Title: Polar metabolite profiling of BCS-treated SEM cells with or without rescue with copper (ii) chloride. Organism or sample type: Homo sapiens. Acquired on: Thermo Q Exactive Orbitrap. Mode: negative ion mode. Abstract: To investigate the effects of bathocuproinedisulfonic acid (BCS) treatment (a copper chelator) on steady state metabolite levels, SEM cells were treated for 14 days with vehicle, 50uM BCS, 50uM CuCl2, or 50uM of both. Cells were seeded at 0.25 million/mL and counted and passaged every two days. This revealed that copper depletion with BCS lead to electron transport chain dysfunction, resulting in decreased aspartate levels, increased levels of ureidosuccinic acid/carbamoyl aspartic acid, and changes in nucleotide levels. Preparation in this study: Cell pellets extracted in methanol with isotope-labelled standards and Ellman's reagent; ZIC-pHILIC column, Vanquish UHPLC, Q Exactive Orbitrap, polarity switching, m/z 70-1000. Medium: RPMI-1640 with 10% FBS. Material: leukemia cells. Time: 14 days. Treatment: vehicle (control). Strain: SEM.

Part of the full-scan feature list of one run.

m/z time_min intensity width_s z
99.008 6.96 2.1e5 7 -
159.015 6.96 2.1e5 21 -
90.750 6.96 2.0e5 27 -
221.015 6.96 1.9e5 27 -
141.017 6.96 1.7e5 9 -
594.980 6.96 1.6e5 40 -
153.947 6.96 1.4e5 16 -
169.087 6.96 1.1e5 9 -
230.019 6.96 1.1e5 7 -
261.010 6.98 9.4e5 31 1
574.082 6.98 1.2e5 30 -
110.991 6.99 1.9e6 15 -
319.003 6.99 1.5e6 32 1
384.975 6.99 1.1e6 28 1
316.040 6.99 1.0e6 26 1
123.009 6.99 5.7e5 58 -
154.981 6.99 4.8e5 31 -
203.017 6.99 4.5e5 27 -
270.101 6.99 3.5e5 40 -
204.013 6.99 3.0e5 30 -
122.001 6.99 3.0e5 22 -
770.963 6.99 3.0e5 16 -
199.022 6.99 2.5e5 16 -
271.035 6.99 2.2e5 14 -
112.985 6.99 2.1e5 7 -
311.995 6.99 2.0e5 4 -
349.014 6.99 1.7e5 14 -
103.040 6.99 1.6e5 12 -
558.993 6.99 1.6e5 7 -
201.982 6.99 1.0e5 7 -
246.023 7.01 1.1e6 31 -
201.026 7.01 5.0e5 15 -
527.024 7.01 4.7e5 6 1
119.034 7.01 4.2e5 6 -
80.779 7.01 3.2e5 24 -
220.007 7.01 3.0e5 19 -
156.001 7.01 2.6e5 19 -
518.947 7.01 1.1e5 15 -
568.983 7.03 3.4e5 28 -
637.075 7.03 3.7e5 7 1
217.083 7.03 1.9e5 6 -
98.025 7.03 1.8e5 25 -
458.980 7.03 1.5e5 21 -
393.982 7.03 1.2e5 28 -
511.030 7.05 1.4e6 6 1
560.989 7.05 1.3e5 10 -
99.009 7.06 1.4e6 6 -
750.980 7.06 8.3e5 7 -
202.040 7.06 6.0e5 6 -
555.022 7.06 5.9e5 6 1
247.027 7.06 5.7e5 6 -
232.007 7.06 5.2e5 10 -
161.046 7.06 5.1e5 10 -
782.950 7.06 4.3e5 10 -
378.988 7.06 3.3e5 7 -
318.054 7.06 3.2e5 7 -
152.035 7.06 3.0e5 9 -
108.003 7.06 2.7e5 18 -
389.013 7.06 2.3e5 7 -
493.019 7.06 2.1e5 6 -
199.018 7.06 1.8e5 44 -
333.046 7.06 1.3e5 7 -
376.984 7.06 1.2e5 7 -
444.977 7.06 1.0e5 22 -
231.032 7.08 8.0e5 7 -
275.058 7.08 6.5e5 7 -
434.128 7.08 6.4e5 9 1
288.975 7.08 6.1e5 7 -
303.053 7.08 5.8e5 7 -
319.048 7.08 4.7e5 7 -
247.063 7.08 4.6e5 7 -
301.057 7.08 4.3e5 13 1
368.983 7.08 4.2e5 6 -
291.053 7.08 4.2e5 6 -
301.038 7.08 4.2e5 5 -
386.973 7.08 4.0e5 9 -
329.033 7.08 2.9e5 6 -
297.026 7.08 2.8e5 9 -
313.057 7.08 2.6e5 10 -
251.004 7.08 1.9e5 8 -
639.075 7.08 1.6e5 7 -
274.061 7.08 1.6e5 7 -
246.067 7.08 1.2e5 3 -
625.060 7.08 1.2e5 12 -
345.028 7.08 1.2e5 4 -
605.036 7.08 1.8e6 7 1
150.002 7.08 1.4e6 9 -
392.009 7.08 1.2e6 7 1
153.067 7.08 1.2e6 9 -
525.008 7.08 1.0e6 6 -
359.062 7.08 9.7e5 16 1
287.041 7.08 7.5e5 21 1
752.977 7.08 6.2e5 7 -
257.011 7.08 4.9e5 4 -
151.051 7.08 4.9e5 7 -
91.249 7.08 4.4e5 9 -
215.056 7.08 4.2e5 10 -
340.991 7.08 3.5e5 7 -
273.073 7.08 3.0e5 10 -
114.020 7.08 3.0e5 6 -
233.067 7.08 2.6e5 7 -
135.056 7.08 2.4e5 7 -
401.073 7.08 2.2e5 7 -
249.062 7.08 2.1e5 7 -
154.048 7.08 1.8e5 22 -
328.014 7.08 1.7e5 7 -
201.113 7.08 1.7e5 15 -
420.004 7.08 1.6e5 6 -
368.395 7.08 1.5e5 6 -
329.975 7.08 1.4e5 4 -
242.067 7.08 1.3e5 7 -
413.053 7.08 1.3e5 4 -
541.011 7.08 1.3e5 6 -
273.061 7.10 3.6e5 9 -
299.041 7.10 3.0e5 9 -
595.975 7.10 2.3e5 9 -
273.025 7.10 2.2e5 9 -
534.995 7.10 1.7e5 7 -
325.056 7.10 1.5e5 11 -
452.041 7.10 1.4e5 6 -
159.011 7.11 1.9e6 7 -
317.052 7.11 1.9e6 10 -
101.024 7.11 1.8e6 10 -
329.052 7.11 1.6e6 9 1
275.040 7.11 1.5e6 9 1
205.035 7.11 1.3e6 9 -
117.019 7.11 1.2e6 12 -
201.041 7.11 1.2e6 10 -
365.010 7.11 1.1e6 9 -
217.035 7.11 1.1e6 10 -
381.970 7.11 8.6e5 9 -
317.032 7.11 8.1e5 6 -
359.986 7.11 7.1e5 9 -
247.046 7.11 7.0e5 15 1
189.041 7.11 6.9e5 10 -
291.036 7.11 6.8e5 9 -
292.011 7.11 6.5e5 7 -
137.024 7.11 5.7e5 10 -
142.015 7.11 5.4e5 9 -
83.014 7.11 5.3e5 13 -
122.007 7.11 5.2e5 10 -
73.029 7.11 5.1e5 10 -
123.045 7.11 5.1e5 9 -
213.041 7.11 5.0e5 21 -
112.012 7.11 4.9e5 10 -
221.067 7.11 4.8e5 9 -
135.045 7.11 4.6e5 10 -
207.051 7.11 4.4e5 21 -
177.041 7.11 4.2e5 15 -
311.041 7.11 4.0e5 9 -
85.029 7.11 3.9e5 18 -
174.041 7.11 3.9e5 7 -
158.014 7.11 3.6e5 6 -
629.018 7.11 3.5e5 6 -
235.046 7.11 3.5e5 6 -
243.051 7.11 3.5e5 10 -
368.992 7.11 3.4e5 7 -
333.027 7.11 3.3e5 6 -
145.014 7.11 3.3e5 40 -
134.049 7.11 3.1e5 9 -
211.025 7.11 3.0e5 12 -
204.052 7.11 3.0e5 7 -
369.064 7.11 3.0e5 6 -
127.040 7.11 3.0e5 15 -
333.083 7.11 3.0e5 14 -
315.072 7.11 2.8e5 11 -
371.063 7.11 2.6e5 19 -
397.059 7.11 2.5e5 6 -
193.036 7.11 2.5e5 9 -
490.905 7.11 2.5e5 7 -
347.062 7.11 2.5e5 17 -
303.072 7.11 2.5e5 9 -
265.057 7.11 2.4e5 7 -
72.993 7.11 2.0e5 7 -
109.041 7.11 2.0e5 7 -
237.062 7.11 1.9e5 9 -
155.035 7.11 1.8e5 19 -
349.077 7.11 1.6e5 6 -
377.054 7.11 1.5e5 7 -
185.969 7.11 1.4e5 24 -
357.046 7.11 1.4e5 12 -
627.020 7.11 1.3e5 6 -
267.051 7.11 1.3e5 4 -
327.037 7.11 1.1e5 9 -
415.052 7.13 1.6e6 7 1
365.029 7.13 9.9e5 9 -
277.057 7.13 8.4e5 10 1
289.057 7.13 8.4e5 10 1
527.007 7.13 6.5e5 7 1
431.064 7.13 2.5e5 5 -
343.012 7.13 1.7e5 4 -
405.068 7.13 1.5e5 22 -
515.116 7.13 1.4e5 6 -
309.083 7.13 1.4e5 12 -
259.046 7.13 1.9e6 19 1
263.041 7.13 1.8e6 10 1
169.051 7.13 1.7e6 9 1
231.051 7.13 1.4e6 13 -
403.052 7.13 8.5e5 7 -
165.067 7.13 7.5e5 9 -
153.056 7.13 7.5e5 9 -
245.030 7.13 6.9e5 9 -
199.025 7.13 6.5e5 19 -
71.014 7.13 5.9e5 9 -
377.073 7.13 5.8e5 9 -
389.073 7.13 5.1e5 9 -
257.030 7.13 5.1e5 12 -
505.060 7.13 4.6e5 6 1
331.012 7.13 4.5e5 4 -
125.024 7.13 4.3e5 13 -
175.025 7.13 4.3e5 18 -
229.959 7.13 4.2e5 8 -
111.045 7.13 4.1e5 7 -
139.040 7.13 3.9e5 10 -
155.046 7.13 3.9e5 10 -
271.046 7.13 3.8e5 13 -
248.021 7.13 3.8e5 7 -
516.995 7.13 3.7e5 6 -
153.019 7.13 3.4e5 15 -
501.088 7.13 3.2e5 6 -
109.029 7.13 2.8e5 9 -
343.067 7.13 2.8e5 12 -
269.031 7.13 2.7e5 9 -
171.066 7.13 2.7e5 12 -
116.035 7.13 2.7e5 15 -
109.066 7.13 2.7e5 7 -
306.027 7.13 2.6e5 7 -
291.008 7.13 2.6e5 10 -
285.025 7.13 2.6e5 17 -
373.078 7.13 2.6e5 10 -
341.052 7.13 2.2e5 18 -
237.004 7.13 2.1e5 4 -
526.011 7.13 2.1e5 7 -
183.030 7.13 2.1e5 18 -
395.000 7.13 2.1e5 30 -
243.062 7.13 2.1e5 9 -
180.990 7.13 2.1e5 52 -
347.043 7.13 1.8e5 9 -
307.067 7.13 1.8e5 7 -
355.067 7.13 1.7e5 6 -
325.038 7.13 1.7e5 6 -
258.062 7.13 1.7e5 15 -
167.993 7.13 1.6e5 6 -
471.078 7.13 1.4e5 7 -
395.167 7.13 1.4e5 6 -
385.078 7.13 1.3e5 6 -
261.980 7.13 1.3e5 28 -
338.974 7.13 1.3e5 12 -
255.015 7.13 1.2e5 9 -
556.983 7.15 2.9e5 6 -
411.038 7.15 1.7e5 7 -
395.035 7.15 1.5e5 25 -
353.053 7.15 1.3e5 9 -
191.020 7.16 1.7e6 13 -
152.996 7.16 1.6e6 9 -
263.997 7.16 7.9e5 7 1
316.740 7.16 6.1e5 6 -
171.030 7.16 5.2e5 18 -
167.035 7.16 4.0e5 12 -
229.083 7.16 4.0e5 10 -
361.023 7.16 3.2e5 6 -
318.738 7.16 3.0e5 5 -
321.019 7.16 2.9e5 9 -
433.063 7.16 2.6e5 10 -
263.018 7.16 2.4e5 9 -
215.838 7.16 2.3e5 6 -
472.019 7.16 2.1e5 9 -
275.980 7.16 2.1e5 21 -
437.035 7.16 2.0e5 9 -
260.981 7.16 1.7e5 4 -
353.018 7.16 1.5e5 21 -
489.090 7.16 1.2e5 7 -
397.041 7.16 1.2e5 3 -
292.964 7.16 1.2e5 3 -
323.062 7.18 1.4e6 11 1
548.968 7.18 1.8e5 6 1
121.029 7.18 1.4e6 85 -
394.944 7.18 3.5e5 16 -
389.819 7.18 2.7e5 10 -
637.010 7.18 2.7e5 9 1
658.991 7.18 2.3e5 6 -
154.015 7.18 1.7e5 12 -
252.486 7.18 1.7e5 10 -
557.986 7.18 1.4e5 8 -
577.060 7.18 1.4e5 7 -
297.475 7.18 1.3e5 9 -
274.057 7.18 1.2e5 10 -
354.011 7.18 1.2e5 43 -
522.878 7.18 1.1e5 4 -
228.051 7.18 1.0e5 7 -
586.993 7.20 1.7e5 12 -
303.975 7.20 1.6e5 15 -
293.176 7.21 1.1e6 60 -
327.960 7.21 7.0e5 9 1
229.987 7.21 7.0e5 19 -
387.822 7.21 5.5e5 9 -
115.040 7.21 4.5e5 126 -
143.035 7.21 3.3e5 13 -
253.035 7.21 2.1e5 12 -
157.051 7.21 2.0e5 19 -
201.004 7.21 1.8e5 9 -
203.056 7.21 1.6e5 9 -
428.934 7.21 1.5e5 41 -
444.972 7.21 1.4e5 50 -
191.056 7.21 1.4e5 7 -
196.979 7.21 1.4e5 12 -
244.985 7.21 1.3e5 14 -
429.068 7.21 1.2e5 7 -
233.982 7.21 1.1e5 4 -
352.015 7.23 1.1e6 49 -
274.481 7.23 4.7e5 10 2
273.977 7.23 1.4e5 18 -
394.897 7.23 1.2e5 53 -
294.994 7.23 1.2e5 6 -
296.476 7.23 8.2e5 11 2
215.020 7.23 5.8e5 12 -
394.938 7.23 4.7e5 52 -
187.025 7.23 4.6e5 16 -
220.179 7.23 4.1e5 6 -
319.067 7.23 3.1e5 15 -
113.024 7.23 2.8e5 12 -
227.202 7.23 2.6e5 102 -
283.046 7.23 2.4e5 11 -
122.025 7.23 2.1e5 52 -
171.041 7.23 2.1e5 18 -
88.004 7.23 1.7e5 7 -
193.008 7.23 1.3e5 15 -
202.072 7.23 1.2e5 7 -
369.047 7.23 1.1e5 28 -
303.036 7.26 1.3e6 26 -
460.900 7.26 4.2e5 21 -
369.003 7.26 4.1e5 27 -
391.090 7.26 3.6e5 15 1
237.487 7.26 1.9e5 10 -
372.971 7.26 1.3e5 9 -
98.743 7.26 1.3e5 47 -
345.047 7.26 1.3e5 22 -
459.906 7.26 1.2e5 22 -
494.890 7.26 1.0e5 18 -
125.011 7.26 1.0e5 7 -
226.018 7.27 1.1e5 10 -
91.022 7.28 1.8e6 10 -
187.098 7.28 5.7e5 22 -
791.946 7.28 5.3e5 22 1
195.030 7.28 3.3e5 13 -
255.062 7.28 2.9e5 11 -
239.020 7.28 1.8e5 18 -
455.968 7.28 1.6e5 7 -
240.051 7.28 1.5e5 10 -
701.027 7.28 1.4e5 9 -
207.023 7.28 1.4e5 45 -
372.994 7.28 1.3e5 39 -
182.989 7.28 1.2e5 7 -
246.042 7.28 1.1e5 14 -
298.003 7.30 1.1e6 14 1
295.046 7.30 2.5e5 9 -
120.070 7.30 1.9e6 13 -
458.903 7.30 7.7e5 34 -
625.952 7.30 5.1e5 43 -
331.068 7.30 4.1e5 21 1
288.917 7.30 3.0e5 15 -
169.087 7.30 1.7e5 52 -
198.954 7.30 1.4e5 9 -
221.030 7.30 1.4e5 12 -
394.751 7.30 1.1e5 7 -
127.076 7.30 1.1e5 12 -
321.064 7.30 1.1e5 11 -
351.980 7.32 1.5e5 33 -
245.039 7.33 8.1e5 16 -
419.064 7.33 4.6e5 7 1
337.022 7.33 2.3e5 27 -
261.042 7.33 1.8e5 9 -
243.023 7.33 1.7e5 14 -
418.069 7.33 1.6e5 6 -
197.977 7.33 1.5e5 7 -
304.039 7.33 1.5e5 22 -
130.087 7.33 1.3e5 43 -
168.984 7.33 1.3e5 13 -
315.036 7.33 1.2e5 43 -
213.186 7.33 1.1e5 7 -
334.023 7.35 1.3e6 15 -
253.002 7.35 1.2e6 12 -
183.000 7.35 1.0e6 42 -
164.989 7.35 8.9e5 39 -
265.074 7.35 6.3e5 9 1
353.007 7.35 6.1e5 50 -
277.037 7.35 5.5e5 11 -
286.920 7.35 5.3e5 34 -
135.945 7.35 4.4e5 80 -
330.980 7.35 3.8e5 13 -
812.924 7.35 2.6e5 22 -
207.997 7.35 2.6e5 15 -
305.033 7.35 1.9e5 14 -
291.053 7.35 1.8e5 10 -
355.002 7.35 1.7e5 13 -
284.268 7.35 1.6e5 17 -
92.022 7.35 1.3e5 45 -
494.970 7.35 1.3e5 13 -
276.041 7.35 1.2e5 12 -
221.155 7.35 1.1e5 8 -
